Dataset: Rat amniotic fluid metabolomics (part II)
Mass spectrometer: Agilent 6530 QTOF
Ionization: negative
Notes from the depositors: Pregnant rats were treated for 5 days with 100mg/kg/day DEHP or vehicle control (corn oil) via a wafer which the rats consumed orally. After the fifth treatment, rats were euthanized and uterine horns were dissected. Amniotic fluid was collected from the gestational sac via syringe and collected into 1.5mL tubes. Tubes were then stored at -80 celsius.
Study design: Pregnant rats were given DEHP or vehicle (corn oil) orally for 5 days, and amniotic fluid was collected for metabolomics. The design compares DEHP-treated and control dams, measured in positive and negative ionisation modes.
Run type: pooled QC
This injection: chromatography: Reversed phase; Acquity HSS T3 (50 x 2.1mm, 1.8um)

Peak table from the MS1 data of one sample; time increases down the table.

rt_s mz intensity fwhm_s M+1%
11 178.975 1.5e3 23 -
22 232.914 1.5e3 5 -
24 146.938 1.4e3 18 -
26 283.265 9.8e2 12 -
27 257.819 2.8e3 2 -
28 164.836 3.1e3 3 -
28 255.822 3.0e3 2 -
28 205.839 2.0e3 3 -
28 265.853 1.3e3 3 -
28 219.849 1.1e3 3 -
28 259.816 9.5e2 2 -
28 356.922 9.5e2 3 -
28 288.937 4.2e3 3 -
28 207.836 1.8e3 4 -
28 208.959 1.6e3 3 -
28 217.865 1.2e3 3 -
28 278.912 1.2e3 3 -
28 104.959 1.1e3 3 -
28 418.894 1.0e3 2 -
28 470.907 9.8e2 2 -
29 500.917 5.0e3 4 -
29 390.926 4.7e3 3 -
29 246.960 4.0e3 3 -
29 454.927 3.5e3 4 -
29 376.910 3.1e3 2 -
29 378.910 3.0e3 5 -
29 244.963 2.1e3 2 -
29 254.899 2.0e3 2 -
29 458.906 1.8e3 2 -
29 377.911 1.6e3 2 -
29 472.921 1.6e3 2 -
29 492.890 1.3e3 2 -
29 172.830 1.3e3 3 -
29 460.898 1.2e3 2 -
29 490.890 1.2e3 3 -
29 236.930 9.6e2 3 -
29 456.927 2.4e3 2 -
29 426.931 2.3e3 2 41
29 215.868 2.1e3 3 -
29 330.917 1.6e3 3 -
30 216.936 4.4e3 4 -
30 410.931 3.6e3 2 -
30 487.040 3.0e3 2 -
30 218.933 2.1e3 2 -
30 555.025 2.0e3 3 -
30 623.011 1.9e3 3 -
30 631.126 3.3e3 3 -
30 767.102 3.2e3 2 -
30 313.050 2.6e3 2 -
30 449.024 2.4e3 2 -
30 381.035 1.7e3 2 -
30 479.011 1.0e3 2 -
31 563.141 4.3e3 3 40
31 653.121 4.1e3 2 -
31 568.903 2.6e3 4 -
31 636.892 2.6e3 2 -
31 736.990 1.9e3 2 -
31 582.877 1.7e3 2 -
31 413.148 1.4e3 3 -
31 562.899 1.1e3 2 -
31 585.136 4.4e3 3 -
31 704.967 3.7e3 2 -
31 335.044 3.6e3 3 -
31 674.981 3.5e3 2 -
31 606.993 3.4e3 2 -
31 267.056 3.3e3 3 -
31 636.982 3.3e3 2 -
31 403.031 3.2e3 3 -
31 471.019 3.2e3 2 -
31 539.006 3.0e3 2 -
31 742.969 2.4e3 2 -
31 568.992 2.2e3 3 -
31 433.019 2.2e3 3 -
31 365.028 1.5e3 4 -
32 332.922 4.2e3 2 -
32 264.933 2.8e3 2 -
32 475.005 4.7e3 3 -
33 216.936 4.2e3 2 -
33 527.265 4.0e3 2 -
33 595.251 3.7e3 2 -
33 443.128 1.3e3 3 -
33 348.814 5.1e3 3 -
33 520.694 4.2e3 3 -
33 522.690 4.2e3 3 -
33 406.773 3.7e3 3 -
33 402.779 3.5e3 3 -
33 582.646 3.5e3 2 -
33 131.081 3.4e3 3 -
33 592.670 3.1e3 3 -
33 282.821 3.1e3 3 -
33 375.139 2.9e3 2 -
33 646.638 2.6e3 3 -
33 466.727 2.1e3 2 -
33 480.710 1.5e3 2 -
34 454.703 4.5e3 3 -
34 452.707 4.4e3 2 -
34 570.622 4.3e3 3 -
34 394.747 4.0e3 3 -
34 572.619 3.4e3 3 -
34 396.744 3.3e3 3 -
34 191.994 2.4e3 2 -
34 508.665 1.7e3 2 -
35 101.025 4.9e3 3 -
35 71.015 4.8e3 3 -
35 59.015 4.6e3 3 -
35 104.036 4.5e3 4 -
35 187.118 4.1e3 3 -
35 74.025 3.9e3 3 -
36 904.515 2.9e3 3 -
36 906.522 2.8e3 4 -
36 902.517 2.5e3 3 -
36 788.590 2.4e3 4 -
37 564.586 4.6e3 4 -
37 320.933 3.6e3 4 -
37 318.939 3.6e3 4 -
37 205.018 3.2e3 4 -
37 181.966 2.9e3 4 -
37 212.022 1.9e3 4 -
37 93.016 1.8e3 9 -
37 345.104 4.8e3 2 -
37 75.010 4.6e3 3 -
37 284.776 3.8e3 6 -
37 310.913 3.3e3 3 -
37 635.701 2.6e3 2 -
37 577.743 2.0e3 3 -
37 274.793 1.6e3 5 -
37 110.900 1.6e3 5 -
37 224.820 1.4e3 2 -
38 245.983 4.8e3 3 -
38 252.945 4.5e3 3 -
38 339.915 4.5e3 3 -
38 517.788 4.2e3 2 -
38 575.747 2.7e3 3 -
38 477.150 2.4e3 3 -
38 366.061 2.4e3 2 -
38 421.856 2.3e3 3 -
38 455.835 2.1e3 3 -
38 363.896 1.8e3 3 -
38 108.903 1.7e3 5 -
38 539.773 1.5e3 2 -
38 166.860 1.3e3 4 -
38 183.964 1.0e3 4 -
38 316.013 1.0e3 5 -
38 285.083 5.0e3 3 -
38 283.951 4.5e3 3 -
38 369.116 4.3e3 3 -
38 164.836 3.6e3 3 -
38 435.044 3.5e3 4 -
38 171.076 3.5e3 3 -
38 308.912 3.3e3 5 -
38 459.825 2.6e3 4 -
38 418.113 2.5e3 4 -
38 437.042 2.5e3 3 -
38 495.000 2.1e3 3 -
38 258.202 1.8e3 3 -
38 189.086 1.5e3 3 -
39 365.120 4.8e3 2 -
39 240.063 4.3e3 3 -
39 425.082 4.0e3 3 -
39 114.055 3.9e3 3 -
39 220.082 3.4e3 3 -
39 162.978 3.3e3 5 -
39 278.057 3.2e3 4 -
39 103.004 3.1e3 3 -
39 98.950 3.1e3 2 -
39 541.137 2.7e3 3 -
39 132.033 2.6e3 3 -
39 597.096 2.2e3 3 -
39 237.015 2.2e3 3 -
39 207.004 2.1e3 2 -
39 222.062 1.6e3 2 -
39 291.024 1.6e3 4 -
39 373.979 1.3e3 2 -
39 580.166 1.1e3 3 -
40 349.076 4.9e3 3 -
40 207.053 4.5e3 4 -
40 324.094 3.5e3 4 -
40 287.054 3.5e3 3 -
40 188.105 3.3e3 3 -
40 479.121 3.2e3 3 -
40 302.020 2.9e3 3 -
40 262.062 2.8e3 3 -
40 632.207 2.8e3 3 -
40 134.894 2.7e3 4 -
40 187.108 2.6e3 3 -
40 201.989 2.2e3 4 -
40 673.233 2.1e3 3 -
40 290.087 2.1e3 2 -
40 178.064 2.0e3 2 -
40 169.024 2.0e3 3 -
40 262.975 1.8e3 4 -
40 188.052 1.8e3 3 -
40 179.178 1.7e3 4 -
40 99.010 1.6e3 3 -
40 236.071 1.6e3 3 -
40 292.068 1.5e3 2 -
40 220.934 1.3e3 3 -
40 195.937 1.1e3 3 -
40 161.009 3.8e3 4 -
40 241.019 3.5e3 3 -
40 267.073 3.1e3 3 -
40 411.109 2.5e3 2 -
40 307.937 2.2e3 5 -
40 128.036 1.7e3 3 -
40 443.838 1.7e3 3 -
40 205.069 1.4e3 3 -
41 204.925 4.5e3 3 -
41 122.986 3.6e3 3 -
41 444.674 3.2e3 3 -
41 170.001 3.2e3 3 -
41 68.053 3.1e3 2 -
41 385.880 3.0e3 2 -
41 387.877 2.9e3 3 -
41 260.885 2.8e3 4 -
41 262.884 2.8e3 3 -
41 445.835 2.1e3 3 -
41 282.917 2.3e3 2 -
41 124.989 1.7e3 4 -
41 320.842 1.7e3 4 -
41 340.874 1.5e3 4 -
41 158.045 1.5e3 5 -
41 136.885 1.4e3 7 -
41 57.036 1.3e3 4 -
42 447.993 3.0e3 2 -
42 426.011 3.0e3 3 -
42 231.998 2.5e3 2 -
42 344.890 2.3e3 4 -
42 460.951 1.8e3 3 -
42 319.025 1.5e3 3 -
42 524.778 1.4e3 4 -
42 213.000 4.9e3 3 -
42 193.815 4.9e3 4 -
42 446.832 3.7e3 3 -
42 381.012 3.5e3 4 -
42 408.861 3.2e3 4 -
42 286.933 3.1e3 5 -
42 468.816 3.0e3 4 -
42 464.966 2.8e3 3 -
42 444.836 2.8e3 4 -
42 410.857 2.6e3 5 -
42 466.820 2.4e3 4 -
42 353.858 2.0e3 3 -
42 196.810 2.0e3 3 -
42 346.893 1.8e3 2 -
42 644.851 1.7e3 3 -
42 199.930 1.5e3 3 -
42 288.931 1.4e3 2 -
42 73.041 1.4e3 4 -
42 584.736 1.3e3 4 -
42 505.956 1.3e3 2 -
42 333.040 1.3e3 5 -
42 432.017 1.2e3 3 -
42 200.804 1.2e3 3 -
42 130.997 9.5e2 3 -
43 508.948 4.6e3 3 -
43 566.907 3.5e3 3 -
43 279.907 3.0e3 3 -
43 349.042 3.0e3 3 -
43 877.013 2.9e3 2 -
43 982.992 2.6e3 33 -
43 351.862 2.2e3 2 -
43 526.776 2.1e3 5 -
43 646.849 1.9e3 3 -
43 588.892 1.9e3 3 -
43 421.000 1.8e3 3 -
43 371.020 1.8e3 3 -
43 898.992 1.7e3 2 -
43 352.899 1.5e3 4 -
43 347.053 1.3e3 4 -
43 622.871 1.3e3 2 -
43 704.808 1.2e3 3 -
43 409.059 1.2e3 3 -
43 844.868 1.2e3 2 -
43 234.983 1.2e3 3 -
43 281.907 1.0e3 3 -
43 726.796 9.6e2 2 -
43 456.931 9.3e2 3 -
43 474.033 2.3e3 3 -
43 586.891 2.0e3 3 -
43 470.824 1.4e3 4 -
43 369.012 1.1e3 2 -
43 486.938 9.9e2 2 -
44 153.867 1.3e3 4 -
44 282.008 3.8e3 3 -
44 339.967 1.3e3 3 -
44 272.800 1.3e3 4 -
44 642.692 9.5e2 4 -
44 85.029 9.4e2 6 -
45 209.066 3.5e3 8 -
45 218.031 2.2e3 3 -
45 263.958 1.1e3 8 -
45 225.059 4.2e3 5 -
45 184.020 3.1e3 4 -
45 207.836 2.3e3 3 -
45 205.839 1.8e3 3 -
45 234.859 1.8e3 5 -
45 156.913 1.6e3 3 -
45 194.986 1.4e3 5 -
45 293.054 1.3e3 7 -
45 218.872 1.2e3 2 -
45 186.979 1.2e3 3 -
45 265.957 1.1e3 2 -
46 154.914 3.7e3 4 -
46 96.960 2.5e3 6 -
46 291.887 1.7e3 2 -
46 207.998 1.6e3 4 -
46 176.992 1.4e3 7 -
46 294.814 1.3e3 2 -
46 57.976 9.5e2 3 -
46 215.885 3.5e3 3 -
46 223.972 3.5e3 4 -
46 160.960 1.7e3 4 -
46 88.982 1.4e3 5 -
46 236.855 1.4e3 5 -
46 125.872 1.1e3 5 -
46 219.036 9.9e2 5 -
47 115.003 4.9e3 3 -
47 206.939 4.6e3 3 -
47 103.003 3.4e3 3 -
47 262.898 3.0e3 3 -
47 143.032 2.0e3 5 -
47 207.049 1.9e3 14 -
47 122.024 1.7e3 4 -
47 229.041 1.7e3 7 -
47 176.025 2.5e3 7 -
47 318.955 2.5e3 3 -
47 288.915 1.6e3 2 -
47 162.964 1.6e3 3 -
47 374.913 1.2e3 2 -
47 303.921 1.1e3 3 -
47 364.994 1.1e3 3 -
47 168.020 9.6e2 5 -
48 281.039 4.8e3 7 -
48 260.998 4.5e3 4 -
48 328.106 4.1e3 3 -
48 303.032 4.1e3 4 21
48 371.009 3.8e3 4 -
48 267.070 3.4e3 4 -
48 285.080 2.4e3 2 -
48 253.091 2.4e3 4 -
48 245.028 2.2e3 3 -
48 256.982 1.7e3 3 -
48 428.974 1.2e3 3 -
48 210.980 1.1e3 5 -
48 269.233 9.9e2 2 -
48 269.026 4.2e3 3 -
48 247.043 2.2e3 3 -
48 342.969 1.4e3 3 -
48 483.020 1.1e3 2 -
48 366.992 9.7e2 5 -
48 408.064 9.5e2 4 -
49 350.108 4.3e3 5 -
49 231.963 2.7e3 5 -
49 410.023 2.2e3 5 -
49 425.067 2.0e3 3 -
49 355.965 1.9e3 4 -
49 375.020 1.4e3 5 -
49 673.230 1.3e3 5 -
49 134.044 1.3e3 5 -
49 251.075 1.2e3 9 -
49 170.021 1.1e3 5 -
49 332.104 1.0e3 4 -
49 444.994 1.9e3 3 -
49 365.995 1.9e3 4 -
49 295.056 1.7e3 3 -
49 464.069 1.3e3 4 -
49 420.048 1.3e3 5 -
50 488.042 4.3e3 3 -
50 286.056 2.6e3 4 -
50 449.029 2.4e3 2 -
50 359.995 2.4e3 5 -
50 306.032 2.2e3 4 -
50 364.022 1.6e3 5 -
50 332.099 9.4e2 6 -
50 113.023 5.1e3 3 -
50 342.045 3.9e3 7 -
50 399.012 3.8e3 2 -
50 420.996 2.4e3 3 -
50 546.003 2.1e3 3 -
50 452.938 1.6e3 4 -
50 297.070 1.6e3 4 -
50 421.987 1.5e3 5 -
50 69.034 1.5e3 5 -
50 221.072 1.4e3 4 -
50 85.030 1.3e3 5 -
50 451.031 1.2e3 5 -
50 405.017 1.1e3 5 -
50 404.011 1.0e3 5 -
50 639.064 1.0e3 2 -
50 368.110 9.6e2 4 -
51 341.041 3.6e3 4 -
51 305.941 3.5e3 5 -
51 245.950 3.4e3 4 -
51 349.122 2.4e3 4 -
51 303.917 1.8e3 7 -
51 482.116 1.1e3 4 -
51 412.016 1.1e3 6 -
51 246.057 1.1e3 8 -
51 400.002 1.1e3 5 -
51 192.027 3.6e3 5 -
